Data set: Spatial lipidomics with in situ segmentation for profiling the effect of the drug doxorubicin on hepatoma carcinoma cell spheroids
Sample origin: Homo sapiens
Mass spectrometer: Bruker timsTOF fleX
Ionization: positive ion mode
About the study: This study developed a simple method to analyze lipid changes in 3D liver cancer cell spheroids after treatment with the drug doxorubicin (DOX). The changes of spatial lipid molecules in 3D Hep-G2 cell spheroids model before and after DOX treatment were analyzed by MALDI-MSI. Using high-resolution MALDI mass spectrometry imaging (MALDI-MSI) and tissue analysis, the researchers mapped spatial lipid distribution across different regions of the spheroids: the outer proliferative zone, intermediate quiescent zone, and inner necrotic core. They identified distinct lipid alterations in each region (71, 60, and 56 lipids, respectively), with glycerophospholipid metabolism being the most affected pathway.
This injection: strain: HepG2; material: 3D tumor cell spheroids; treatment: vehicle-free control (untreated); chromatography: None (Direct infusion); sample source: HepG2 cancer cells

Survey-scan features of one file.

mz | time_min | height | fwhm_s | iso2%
365.100 | 2.89 | 1.5e5 | 1 | 3
395.111 | 2.89 | 5.8e4 | 1 | 3
365.100 | 2.94 | 9.9e4 | 1 | 3
273.035 | 2.95 | 3.7e4 | 1 | -
365.100 | 2.97 | 1.4e5 | 1 | 3
395.111 | 2.97 | 5.8e4 | 1 | 4
365.100 | 3.01 | 8.5e4 | 2 | -
273.035 | 3.03 | 3.6e4 | 1 | 3
395.111 | 3.06 | 4.1e4 | 0 | 3
365.100 | 3.07 | 1.4e5 | 1 | 3
496.715 | 3.07 | 4.7e4 | 0 | 1
382.820 | 3.07 | 3.1e4 | 0 | -
365.100 | 3.13 | 1.3e5 | 1 | 3
395.111 | 3.14 | 4.2e4 | 1 | 4
395.111 | 3.15 | 4.7e4 | 1 | 4
365.100 | 3.16 | 1.3e5 | 1 | 4
273.035 | 3.21 | 3.1e4 | 0 | 2
365.100 | 3.25 | 1.5e5 | 2 | 3
395.111 | 3.25 | 4.4e4 | 2 | -
273.035 | 3.27 | 4.1e4 | 0 | 2
365.100 | 3.28 | 1.4e5 | 1 | 3
365.100 | 3.34 | 1.4e5 | 3 | 3
395.111 | 3.34 | 4.4e4 | 2 | -
365.100 | 3.38 | 9.9e4 | 1 | 3
273.035 | 3.40 | 2.9e4 | 0 | -
365.100 | 3.42 | 1.4e5 | 2 | -
395.111 | 3.43 | 4.6e4 | 2 | -
365.101 | 3.48 | 1.4e5 | 1 | 3
395.111 | 3.48 | 2.8e4 | 1 | 4
273.036 | 3.50 | 3.9e4 | 1 | -
365.101 | 3.52 | 1.4e5 | 1 | 3
395.111 | 3.52 | 4.7e4 | 1 | -
382.820 | 3.52 | 2.8e4 | 0 | -
365.100 | 3.57 | 8.9e4 | 1 | -
273.035 | 3.59 | 4.1e4 | 0 | -
365.100 | 3.62 | 1.1e5 | 1 | 3
395.111 | 3.62 | 4.0e4 | 1 | 4
496.715 | 3.63 | 4.6e4 | 0 | -
382.820 | 3.63 | 4.3e4 | 0 | -
365.100 | 3.63 | 1.0e5 | 1 | 3
395.111 | 3.64 | 3.0e4 | 1 | 3
365.101 | 3.69 | 1.2e5 | 1 | 3
365.100 | 3.72 | 1.0e5 | 2 | 3
395.111 | 3.72 | 3.2e4 | 1 | 3
273.035 | 3.73 | 2.8e4 | 1 | 2
365.100 | 3.80 | 8.7e4 | 1 | 3
365.100 | 3.81 | 1.2e5 | 2 | 3
496.715 | 3.83 | 4.8e4 | 0 | -
382.820 | 3.83 | 4.6e4 | 0 | -
395.111 | 3.83 | 2.8e4 | 1 | 4
273.035 | 3.84 | 3.2e4 | 1 | 3
496.715 | 3.90 | 5.0e4 | 0 | -
382.820 | 3.90 | 4.5e4 | 0 | -
496.715 | 3.92 | 7.3e4 | 0 | 1
382.820 | 3.92 | 5.8e4 | 0 | -
381.813 | 3.92 | 3.5e4 | 0 | -
273.035 | 3.93 | 4.1e4 | 0 | 2
273.035 | 3.94 | 3.6e4 | 0 | -
184.070 | 3.97 | 2.9e4 | 1 | 1
365.100 | 4.01 | 1.2e5 | 0 | 3
273.035 | 4.01 | 4.4e4 | 0 | -
365.100 | 4.02 | 1.4e5 | 1 | 3
365.100 | 4.06 | 9.2e4 | 1 | 3
382.820 | 4.06 | 3.2e4 | 0 | -
496.715 | 4.06 | 3.1e4 | 0 | -
184.070 | 4.08 | 3.2e4 | 1 | -
273.035 | 4.13 | 3.7e4 | 0 | 2
365.100 | 4.14 | 1.6e5 | 1 | 3
365.100 | 4.18 | 8.4e4 | 1 | 3
365.100 | 4.25 | 1.2e5 | 1 | 3
273.035 | 4.28 | 3.3e4 | 0 | -
365.100 | 4.30 | 7.6e4 | 1 | -
184.070 | 4.33 | 3.2e4 | 0 | 1
365.100 | 4.36 | 1.2e5 | 1 | 3
382.820 | 4.36 | 3.4e4 | 0 | -
273.035 | 4.38 | 3.1e4 | 1 | -
273.035 | 4.39 | 3.6e4 | 0 | -
365.100 | 4.39 | 4.7e4 | 0 | -
365.100 | 4.41 | 7.3e4 | 1 | -
184.070 | 4.43 | 3.0e4 | 2 | 1
382.820 | 4.46 | 3.0e4 | 0 | -
365.100 | 4.48 | 1.1e5 | 2 | 3
273.035 | 4.50 | 4.7e4 | 1 | -
365.100 | 4.51 | 6.6e4 | 0 | -
184.070 | 4.57 | 3.0e4 | 1 | -
365.100 | 4.60 | 1.1e5 | 2 | 3
273.035 | 4.62 | 3.5e4 | 1 | -
184.070 | 4.64 | 3.7e4 | 1 | 1
365.100 | 4.65 | 1.1e5 | 1 | 3
184.070 | 4.66 | 3.9e4 | 1 | 2
365.100 | 4.72 | 9.0e4 | 2 | -
273.035 | 4.74 | 2.8e4 | 0 | -
365.100 | 4.74 | 3.2e4 | 0 | -
184.070 | 4.79 | 3.4e4 | 1 | -
382.820 | 4.82 | 3.5e4 | 1 | -
365.100 | 4.84 | 9.2e4 | 2 | -
273.035 | 4.87 | 2.9e4 | 0 | -
273.035 | 4.88 | 3.3e4 | 0 | -
184.070 | 4.90 | 4.3e4 | 0 | 1
184.070 | 4.94 | 3.6e4 | 0 | -
